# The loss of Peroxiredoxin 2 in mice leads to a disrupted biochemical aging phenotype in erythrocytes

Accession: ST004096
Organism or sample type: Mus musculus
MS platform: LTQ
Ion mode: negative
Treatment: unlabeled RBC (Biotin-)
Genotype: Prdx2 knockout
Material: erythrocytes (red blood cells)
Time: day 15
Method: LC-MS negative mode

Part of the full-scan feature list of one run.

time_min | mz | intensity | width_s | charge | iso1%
4.73 | 337.9 | 1.4e3 | 7 | - | -
4.73 | 236.1 | 1.3e3 | 2 | - | -
4.73 | 670.3 | 1.3e3 | 3 | - | -
4.74 | 370.9 | 2.1e3 | 4 | - | -
4.74 | 367.4 | 2.0e3 | 9 | - | -
4.74 | 517.6 | 1.7e3 | 7 | - | -
4.74 | 433.8 | 1.6e3 | 5 | - | -
4.75 | 791.0 | 3.0e3 | 2 | - | -
4.75 | 344.5 | 2.4e3 | 5 | - | -
4.75 | 477.5 | 1.4e3 | 3 | - | -
4.75 | 457.8 | 1.4e3 | 2 | - | -
4.76 | 592.0 | 3.4e3 | 5 | - | -
4.76 | 345.0 | 3.2e3 | 9 | - | -
4.76 | 474.6 | 2.3e3 | 3 | - | -
4.76 | 468.3 | 2.0e3 | 4 | - | -
4.76 | 309.2 | 2.0e3 | 4 | - | -
4.76 | 532.5 | 1.9e3 | 3 | - | -
4.76 | 661.7 | 1.5e3 | 5 | 1 | 67
4.76 | 521.8 | 1.5e3 | 2 | - | -
4.76 | 324.0 | 1.5e3 | 2 | - | -
4.76 | 733.8 | 1.3e3 | 4 | - | -
4.76 | 266.4 | 5.7e3 | 2 | - | -
4.76 | 331.3 | 3.1e3 | 3 | - | -
4.76 | 379.1 | 2.2e3 | 2 | - | -
4.76 | 498.6 | 1.9e3 | 7 | - | -
4.76 | 478.8 | 1.7e3 | 8 | - | -
4.76 | 430.3 | 1.6e3 | 4 | - | -
4.76 | 492.7 | 1.6e3 | 5 | - | -
4.76 | 676.3 | 1.3e3 | 4 | - | -
4.76 | 503.1 | 1.3e3 | 5 | - | -
4.76 | 362.4 | 1.3e3 | 4 | - | -
4.76 | 642.1 | 1.3e3 | 4 | - | -
4.77 | 329.4 | 4.4e3 | 15 | - | -
4.77 | 400.3 | 3.0e3 | 4 | - | -
4.77 | 460.9 | 2.6e3 | 3 | - | -
4.78 | 438.1 | 3.1e3 | 3 | - | -
4.78 | 372.2 | 2.9e3 | 3 | - | -
4.78 | 685.3 | 2.4e3 | 3 | - | -
4.78 | 396.1 | 2.0e3 | 1 | - | -
4.78 | 579.0 | 1.9e3 | 2 | 1 | 54
4.78 | 310.4 | 1.9e3 | 2 | - | -
4.78 | 480.3 | 1.5e3 | 7 | - | -
4.78 | 439.2 | 1.5e3 | 10 | - | -
4.79 | 476.6 | 2.0e3 | 12 | - | -
4.79 | 381.5 | 1.6e3 | 2 | - | -
4.79 | 557.2 | 1.5e3 | 3 | - | -
4.79 | 684.6 | 1.5e3 | 3 | - | -
4.79 | 397.0 | 1.4e3 | 3 | - | -
4.79 | 485.7 | 1.4e3 | 9 | - | -
4.79 | 721.9 | 1.3e3 | 7 | - | -
4.79 | 418.5 | 5.4e3 | 6 | - | -
4.79 | 373.0 | 4.6e3 | 10 | - | -
4.79 | 484.6 | 2.7e3 | 10 | - | -
4.79 | 455.6 | 2.4e3 | 5 | - | -
4.79 | 605.8 | 1.8e3 | 5 | 1 | 60
4.79 | 818.1 | 1.7e3 | 3 | - | -
4.79 | 406.1 | 1.7e3 | 6 | - | -
4.79 | 378.3 | 1.6e3 | 2 | - | -
4.79 | 623.9 | 1.4e3 | 3 | - | -
4.79 | 490.2 | 1.4e3 | 4 | - | -
4.79 | 565.6 | 1.3e3 | 9 | - | -
4.80 | 334.6 | 7.0e3 | 12 | - | -
4.80 | 440.4 | 6.1e3 | 11 | - | -
4.80 | 365.3 | 3.4e3 | 4 | - | -
4.80 | 414.2 | 2.8e3 | 5 | - | -
4.80 | 524.5 | 2.8e3 | 5 | 1 | 28
4.80 | 431.2 | 2.3e3 | 4 | - | -
4.80 | 624.7 | 1.5e3 | 3 | - | -
4.80 | 684.0 | 1.4e3 | 5 | - | -
4.80 | 390.9 | 1.3e3 | 4 | - | -
4.80 | 544.1 | 1.3e3 | 3 | - | -
4.81 | 381.2 | 2.5e3 | 4 | - | -
4.81 | 352.9 | 2.4e3 | 2 | - | -
4.81 | 384.9 | 2.2e3 | 3 | - | -
4.81 | 500.5 | 2.0e3 | 4 | - | -
4.81 | 391.7 | 2.0e3 | 3 | - | -
4.81 | 646.4 | 1.6e3 | 3 | - | -
4.81 | 614.0 | 1.6e3 | 5 | - | -
4.82 | 379.9 | 5.4e3 | 2 | - | -
4.82 | 328.7 | 5.3e3 | 10 | - | -
4.82 | 441.6 | 4.6e3 | 4 | - | -
4.82 | 382.0 | 4.0e3 | 2 | - | -
4.82 | 462.6 | 2.6e3 | 4 | - | -
4.82 | 443.7 | 2.2e3 | 4 | - | -
4.82 | 434.2 | 2.0e3 | 3 | - | -
4.82 | 456.8 | 2.0e3 | 5 | - | -
4.82 | 616.9 | 1.9e3 | 5 | - | -
4.82 | 401.8 | 1.8e3 | 10 | - | -
4.82 | 445.5 | 1.7e3 | 6 | - | -
4.82 | 561.9 | 1.5e3 | 5 | - | -
4.82 | 451.9 | 1.4e3 | 5 | - | -
4.82 | 477.8 | 1.4e3 | 7 | - | -
4.82 | 584.1 | 1.3e3 | 5 | - | -
4.82 | 270.4 | 4.0e3 | 10 | - | -
4.82 | 194.2 | 3.3e3 | 13 | - | -
4.82 | 380.2 | 3.2e3 | 3 | - | -
4.82 | 298.4 | 3.2e3 | 7 | - | -
4.82 | 273.1 | 3.1e3 | 9 | - | -
4.82 | 395.0 | 2.1e3 | 4 | - | -
4.82 | 506.8 | 1.8e3 | 3 | - | -
4.82 | 594.8 | 1.7e3 | 3 | - | -
4.82 | 634.1 | 1.7e3 | 3 | - | -
4.82 | 354.8 | 1.6e3 | 3 | - | -
4.82 | 479.4 | 1.6e3 | 6 | - | -
4.82 | 389.4 | 1.4e3 | 3 | - | -
4.82 | 444.8 | 1.4e3 | 12 | - | -
4.83 | 315.2 | 1.1e4 | 2 | - | -
4.83 | 316.4 | 5.0e3 | 4 | - | -
4.83 | 340.9 | 3.1e3 | 7 | - | -
4.83 | 436.5 | 3.0e3 | 3 | - | -
4.83 | 308.5 | 2.8e3 | 6 | - | -
4.83 | 259.1 | 2.3e3 | 8 | - | -
4.83 | 359.0 | 2.3e3 | 5 | - | -
4.83 | 335.4 | 2.1e3 | 9 | - | -
4.83 | 519.4 | 1.8e3 | 3 | - | -
4.83 | 490.6 | 1.7e3 | 5 | - | -
4.83 | 449.9 | 1.5e3 | 3 | - | -
4.83 | 409.5 | 1.5e3 | 5 | - | -
4.83 | 774.8 | 1.4e3 | 5 | - | -
4.83 | 369.5 | 1.3e3 | 5 | - | -
4.84 | 182.2 | 4.6e3 | 20 | - | -
4.84 | 353.2 | 2.9e3 | 3 | - | -
4.84 | 234.2 | 2.8e3 | 8 | - | -
4.84 | 670.8 | 1.8e3 | 2 | - | -
4.84 | 376.9 | 1.7e3 | 4 | - | -
4.84 | 420.2 | 1.7e3 | 5 | - | -
4.84 | 260.4 | 1.4e3 | 5 | - | -
4.85 | 266.4 | 6.2e3 | 3 | - | -
4.85 | 373.4 | 3.9e3 | 5 | - | -
4.85 | 664.4 | 2.2e3 | 4 | - | -
4.85 | 387.0 | 2.1e3 | 1 | - | -
4.85 | 482.4 | 1.9e3 | 8 | - | -
4.85 | 421.5 | 1.6e3 | 3 | - | -
4.85 | 625.7 | 1.4e3 | 4 | - | -
4.85 | 345.5 | 1.2e4 | 2 | 1 | 22
4.85 | 502.4 | 3.2e3 | 3 | - | -
4.85 | 415.1 | 2.5e3 | 2 | - | -
4.85 | 413.1 | 2.2e3 | 5 | - | -
4.85 | 503.5 | 2.0e3 | 4 | 1 | 49
4.85 | 618.4 | 2.0e3 | 4 | - | -
4.85 | 357.8 | 2.0e3 | 9 | - | -
4.85 | 368.4 | 1.7e3 | 7 | - | -
4.85 | 476.0 | 1.4e3 | 3 | - | -
4.85 | 600.3 | 1.3e3 | 6 | - | -
4.86 | 238.1 | 8.1e3 | 2 | - | -
4.86 | 344.5 | 7.2e3 | 2 | - | -
4.86 | 343.4 | 6.4e3 | 2 | - | -
4.86 | 342.5 | 4.6e3 | 2 | - | -
4.86 | 170.2 | 3.8e3 | 6 | - | -
4.86 | 339.6 | 3.5e3 | 4 | - | -
4.86 | 303.3 | 3.1e3 | 16 | - | -
4.86 | 338.4 | 2.8e3 | 2 | - | -
4.86 | 362.4 | 2.0e3 | 5 | - | -
4.86 | 429.1 | 1.7e3 | 4 | - | -
4.86 | 543.3 | 1.6e3 | 8 | - | -
4.86 | 573.4 | 1.5e3 | 4 | - | -
4.86 | 416.0 | 1.5e3 | 2 | - | -
4.86 | 540.0 | 1.3e3 | 2 | - | -
4.87 | 372.5 | 3.6e3 | 5 | - | -
4.87 | 396.4 | 2.5e3 | 10 | - | -
4.87 | 572.4 | 2.5e3 | 2 | - | -
4.87 | 310.5 | 2.4e3 | 6 | - | -
4.87 | 423.1 | 2.2e3 | 3 | - | -
4.87 | 247.1 | 2.1e3 | 6 | - | -
4.87 | 388.0 | 1.9e3 | 4 | - | -
4.87 | 397.4 | 1.6e3 | 5 | - | -
4.87 | 493.1 | 1.5e3 | 3 | - | -
4.87 | 337.5 | 1.4e3 | 2 | - | -
4.88 | 419.0 | 2.6e3 | 4 | - | -
4.88 | 274.2 | 2.1e3 | 6 | - | -
4.88 | 512.5 | 2.0e3 | 2 | - | -
4.88 | 635.1 | 1.4e3 | 5 | - | -
4.88 | 516.3 | 3.8e3 | 3 | 1 | 49
4.88 | 456.5 | 1.8e3 | 3 | - | -
4.88 | 564.3 | 1.7e3 | 7 | - | -
4.88 | 426.4 | 1.6e3 | 7 | - | -
4.88 | 590.5 | 1.4e3 | 7 | - | -
4.89 | 370.9 | 4.4e3 | 6 | - | -
4.89 | 287.1 | 3.1e3 | 6 | - | -
4.89 | 479.9 | 2.1e3 | 11 | - | -
4.89 | 560.1 | 2.1e3 | 2 | - | -
4.89 | 289.0 | 1.8e3 | 6 | - | -
4.89 | 350.9 | 1.8e3 | 3 | - | -
4.89 | 383.0 | 1.6e3 | 10 | - | -
4.89 | 761.2 | 1.5e3 | 5 | - | -
4.89 | 617.5 | 1.5e3 | 3 | - | -
4.89 | 447.7 | 1.4e3 | 6 | - | -
4.89 | 412.1 | 1.4e3 | 4 | - | -
4.90 | 849.4 | 2.7e3 | 4 | - | -
4.90 | 524.2 | 2.2e3 | 5 | - | -
4.90 | 481.4 | 1.9e3 | 7 | - | -
4.90 | 534.5 | 1.8e3 | 4 | - | -
4.91 | 325.2 | 6.4e3 | 2 | - | -
4.91 | 612.9 | 2.8e3 | 7 | - | -
4.91 | 502.1 | 2.7e3 | 3 | - | -
4.91 | 435.2 | 2.1e3 | 7 | - | -
4.91 | 582.0 | 1.7e3 | 6 | - | -
4.91 | 445.8 | 1.3e3 | 3 | - | -
4.91 | 353.5 | 5.3e3 | 3 | - | -
4.91 | 686.2 | 5.1e3 | 2 | - | -
